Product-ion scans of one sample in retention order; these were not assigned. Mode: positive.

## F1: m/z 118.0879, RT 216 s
76.9346|64  94.9452|112  98.9904|71  104.9372|61  108.9646|36
118.0870|999

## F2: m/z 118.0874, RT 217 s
85.9436|82  94.9455|50  115.0542|64  118.0877|999

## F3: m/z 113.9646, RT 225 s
80.9977|143  90.9487|328  102.0120|124  108.0070|113  108.9573|102
109.0130|151  111.0165|94  113.9648|999

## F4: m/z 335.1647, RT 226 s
112.9910|68  135.0021|78  135.9035|82  172.9874|109  174.9901|58
194.8484|75  196.0307|78  207.0503|78  225.2178|58  240.9689|55
242.9439|65  245.0638|72  253.0093|116  271.8529|140  276.1331|92
304.9857|61  306.8719|92  308.9394|82  309.9412|133  311.8995|58
312.9293|164  318.9162|119  320.3512|102  323.8991|112  328.0444|112
333.1589|82  333.3626|61  335.1648|999

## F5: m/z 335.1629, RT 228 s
158.9313|58  184.9929|79  200.9642|55  212.9566|62  265.0502|82
270.8593|72  276.8586|82  277.1772|65  279.1717|55  279.2348|58
289.1374|65  291.9456|141  292.1673|93  298.2459|86  302.8970|89
305.1521|82  311.8733|48  328.8365|58  333.1090|79  335.1627|999

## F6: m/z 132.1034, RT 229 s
86.0966|999  90.9016|122  97.0160|272  113.9688|94  116.9715|61
118.0215|160  121.9759|122  127.9750|89  132.1051|854

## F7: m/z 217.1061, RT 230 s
87.0458|135  107.0443|97  126.9731|116  131.0010|97  132.9484|81
133.9343|174  144.9593|58  153.9403|213  170.0715|74  174.9602|116
174.9881|105  194.0063|74  195.0251|77  205.0027|120  205.0520|62
205.9932|85  207.0727|54  217.1039|999

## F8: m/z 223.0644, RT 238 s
82.9427|31  87.0418|21  118.0433|93  135.1157|33  137.9494|45
139.9233|45  139.9873|41  141.9320|45  141.9619|38  142.0215|41
148.9015|63  153.0083|46  156.9791|43  159.1038|53  176.9129|48
177.1656|58  177.9599|53  180.9812|39  181.9779|67  182.9666|93
191.0082|89  200.9732|69  207.0315|43  208.9872|29  209.0111|176
214.9918|36  217.1652|74  223.0650|999

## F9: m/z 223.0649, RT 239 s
114.9518|131  115.0399|53  117.0745|134  118.0427|87  119.0471|95
141.0900|50  158.9870|74  163.9681|45  165.0562|42  182.9529|45
193.0858|53  208.9642|103  209.0123|118  209.1121|60  212.9759|89
223.0659|999

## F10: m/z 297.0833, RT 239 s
91.0559|595  149.0647|850  158.8624|999  161.1327|553  185.1352|531
192.8764|425  195.9704|383  209.0162|553  210.8887|404  219.0361|850
229.0067|446  233.9034|638  238.1797|468  249.9140|468  250.8942|383
254.9623|531  255.9746|361  262.0136|446  263.1522|638  267.0085|361
272.9184|425  273.0851|446  273.8585|489  278.2457|404  283.0537|489
287.9114|531  295.1529|489  297.0833|595

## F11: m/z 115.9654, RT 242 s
74.9383|271  75.0279|113  91.9648|71  102.9457|61  115.9661|999

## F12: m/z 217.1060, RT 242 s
151.9364|95  157.1097|99  169.9937|72  171.9507|84  173.9803|84
192.9971|69  204.9471|107  210.9894|69  212.9269|92  213.0410|103
217.1072|999

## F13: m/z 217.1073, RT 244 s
146.9832|84  153.9452|129  171.9500|65  173.0980|81  175.9580|45
192.9659|171  205.0742|91  217.1074|999

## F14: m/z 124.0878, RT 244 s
83.0216|241  83.0589|248  102.9665|168  115.9612|401  124.0875|999

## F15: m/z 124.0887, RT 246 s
78.0346|103  100.0342|194  101.0943|212  109.9311|145  113.9660|285
117.9597|115  124.0891|999

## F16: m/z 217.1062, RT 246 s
94.9012|60  145.1040|68  146.9960|105  170.9025|68  178.9483|51
180.1147|68  191.9693|68  192.8567|94  192.9108|65  193.0027|94
194.0078|54  194.9841|105  195.0237|71  200.9029|77  203.9965|77
206.1487|108  217.1052|999

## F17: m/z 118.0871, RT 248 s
116.9728|82  117.0713|216  117.1019|65  117.9603|185  118.0884|999

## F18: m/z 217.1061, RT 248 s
127.0315|49  134.9660|54  151.9446|32  156.8822|70  177.9564|54
181.1026|70  192.9657|81  193.9517|67  195.0271|57  195.9969|84
207.1117|108  212.9252|57  217.1042|999

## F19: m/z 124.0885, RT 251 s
81.0542|84  82.0767|84  83.0617|80  117.9340|136  124.0881|999

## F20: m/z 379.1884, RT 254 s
117.0688|69  132.9877|92  164.0840|133  219.0720|142  233.9122|115
240.1539|96  244.9259|96  248.9471|78  255.2261|101  262.9316|87
280.8944|78  284.8090|87  315.1243|55  320.8471|124  320.9038|133
328.2150|69  328.9028|64  331.2150|128  355.8158|115  363.0892|78
379.1876|999

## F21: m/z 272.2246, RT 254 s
90.0560|999  114.8570|123  142.1742|56  209.1291|105  220.0140|90
232.9646|67  242.8920|56  247.9644|75  248.0088|97  251.9465|165
252.9043|86  272.2227|408

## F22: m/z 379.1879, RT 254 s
115.0518|85  116.0108|85  128.0739|91  145.0632|72  176.0641|104
214.9094|75  221.1186|66  234.9168|79  243.9962|69  249.0346|69
254.9884|94  271.0083|57  309.1273|75  312.8965|72  318.8222|75
333.8391|66  337.2089|116  341.8169|57  363.3216|122  365.9220|57
376.8572|69  377.1697|47  377.2781|85  379.1874|999

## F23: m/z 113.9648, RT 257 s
90.9510|224  91.9579|87  92.9545|59  100.9448|68  102.0427|103
103.9491|72  109.8737|37  109.9130|78  110.0175|96  111.0164|103
113.9650|999

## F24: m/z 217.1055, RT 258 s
115.9633|68  123.0834|79  132.9613|68  133.9310|79  135.9273|96
137.0614|79  151.9355|53  154.9686|53  157.0820|51  158.8928|96
170.9465|39  174.9483|101  175.9796|144  177.0183|62  192.9152|62
192.9762|155  193.9967|68  209.9802|51  210.8750|65  217.1063|999

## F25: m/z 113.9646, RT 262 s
90.9474|67  91.9505|111  94.9993|154  108.0132|99  110.0120|75
111.0178|103  113.9654|999

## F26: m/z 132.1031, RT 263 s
86.0996|72  87.1000|83  103.0555|63  113.9535|91  113.9686|232
115.0752|36  132.1023|999

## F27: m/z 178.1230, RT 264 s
116.9892|76  119.0514|132  121.0675|65  129.0741|73  131.0067|76
153.9388|38  160.9730|41  165.9951|115  178.1242|999

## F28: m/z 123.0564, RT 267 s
80.0489|44  113.9635|109  123.0575|999

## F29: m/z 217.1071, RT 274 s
133.9264|75  135.9264|78  145.1069|136  148.9732|86  151.9480|103
154.9452|68  157.9813|107  168.0163|54  170.9882|114  174.9592|82
175.9658|71  176.9004|86  176.9587|75  192.9360|61  208.0569|57
217.1056|999

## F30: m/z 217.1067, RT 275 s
125.0361|94  130.8476|143  131.9507|124  141.0004|75  142.9594|128
151.9448|192  153.9420|83  153.9751|41  158.0136|98  192.9113|155
194.9580|98  211.0106|83  217.1055|999

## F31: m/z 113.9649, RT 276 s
90.0015|252  90.9487|65  100.0298|97  108.9596|145  110.0165|246
113.9641|999

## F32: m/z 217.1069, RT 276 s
112.9867|60  133.9283|198  135.9310|60  151.9457|55  153.9387|58
174.9487|65  175.9677|53  189.0367|72  191.9971|34  193.9732|84
195.0150|138  201.0974|68  201.9624|77  209.9839|34  213.9863|68
217.1058|999

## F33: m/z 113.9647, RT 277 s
90.0028|321  90.9492|739  99.0090|235  109.0118|356  110.0207|287
111.0193|243  113.9631|999

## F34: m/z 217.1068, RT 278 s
116.0000|77  116.9673|34  132.9605|56  134.9637|77  137.1328|49
148.1024|71  151.9382|84  169.9523|90  174.9566|90  205.0508|93
210.9917|74  213.0365|80  217.1066|999

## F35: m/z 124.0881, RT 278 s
80.0474|128  90.9480|213  96.0451|177  100.0255|164  113.9761|152
114.0238|164  115.9649|341  116.9748|104  124.0878|999

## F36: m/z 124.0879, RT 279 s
115.9608|303  124.0889|999

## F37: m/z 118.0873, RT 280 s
76.9052|44  85.9452|61  94.9448|47  115.0577|91  115.9455|71
118.0880|999

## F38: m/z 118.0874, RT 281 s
76.9329|29  94.9469|23  100.0093|54  110.9567|41  118.0878|999

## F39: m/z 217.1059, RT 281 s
129.1017|74  133.9290|86  151.9239|67  151.9410|80  170.1064|83
172.9709|74  173.9827|42  174.9664|128  193.9649|96  195.0188|77
217.1062|999

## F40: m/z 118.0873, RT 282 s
76.9323|38  118.0874|999

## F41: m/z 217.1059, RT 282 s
115.9653|80  141.0102|87  150.9838|107  153.9361|74  159.9594|87
172.9744|74  174.9039|74  179.0762|60  181.1200|77  193.9886|50
194.9866|104  195.0221|54  200.0933|74  202.0754|74  205.9936|70
217.1074|999

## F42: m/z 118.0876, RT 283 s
94.9439|83  104.0174|117  106.9920|92  118.0875|999

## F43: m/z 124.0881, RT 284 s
83.9306|220  112.0180|295  115.9666|189  124.0898|999

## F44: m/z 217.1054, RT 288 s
100.9872|94  107.0177|116  131.9721|50  133.9319|97  133.9634|78
135.9263|135  153.9390|150  167.9767|38  170.9495|69  171.0908|75
174.8551|69  174.9569|81  193.0782|85  194.9874|38  199.1021|97
214.9439|106  217.1052|999

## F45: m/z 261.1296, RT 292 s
129.0054|550  131.0038|700  134.0433|999  165.0254|550  168.9808|874
219.1248|750  221.0192|475  225.0285|600  228.9324|700  237.8781|924
253.9105|425  255.9046|550

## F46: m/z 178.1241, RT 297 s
91.0524|122  106.0816|102  119.0492|102  131.0027|98  135.0387|102
135.9288|54  149.0206|85  155.9340|68  159.1173|58  178.1243|999

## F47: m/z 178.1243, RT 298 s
100.9946|74  119.0338|46  119.0515|137  130.9996|69  134.9738|80
137.9212|40  137.9637|63  154.9388|54  154.9655|40  155.9947|80
159.0121|77  159.9448|63  159.9785|83  169.9959|80  171.9478|52
178.1243|999

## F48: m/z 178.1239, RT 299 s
114.9689|148  117.9605|38  119.0501|110  135.9319|233  149.0133|141
154.9422|82  178.1242|999

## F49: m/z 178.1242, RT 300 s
116.9734|73  118.9447|92  119.0513|275  121.1029|67  124.9779|62
135.9840|32  153.9357|43  155.9397|92  159.0231|83  178.1245|999

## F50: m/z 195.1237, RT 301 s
100.9887|204  124.0857|301  131.9445|258  132.9506|269  133.0874|258
133.9732|193  135.0453|666  136.0502|129  155.9816|473  167.0043|279
172.9399|118  177.1042|322  190.9905|118  195.1238|999

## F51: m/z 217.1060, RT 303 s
133.9285|123  135.9257|96  140.9609|52  144.9949|48  146.9862|64
149.0061|68  151.9715|27  158.0870|50  165.9951|78  170.9571|32
174.9553|146  184.9791|48  192.9672|41  193.0053|32  195.9732|46
195.9925|39  210.0274|84  210.9233|94  217.1051|999

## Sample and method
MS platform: maXis
Preparation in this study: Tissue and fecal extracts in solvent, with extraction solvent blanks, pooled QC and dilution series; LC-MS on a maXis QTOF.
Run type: pooled QC
Study: CalTech murine model autism study
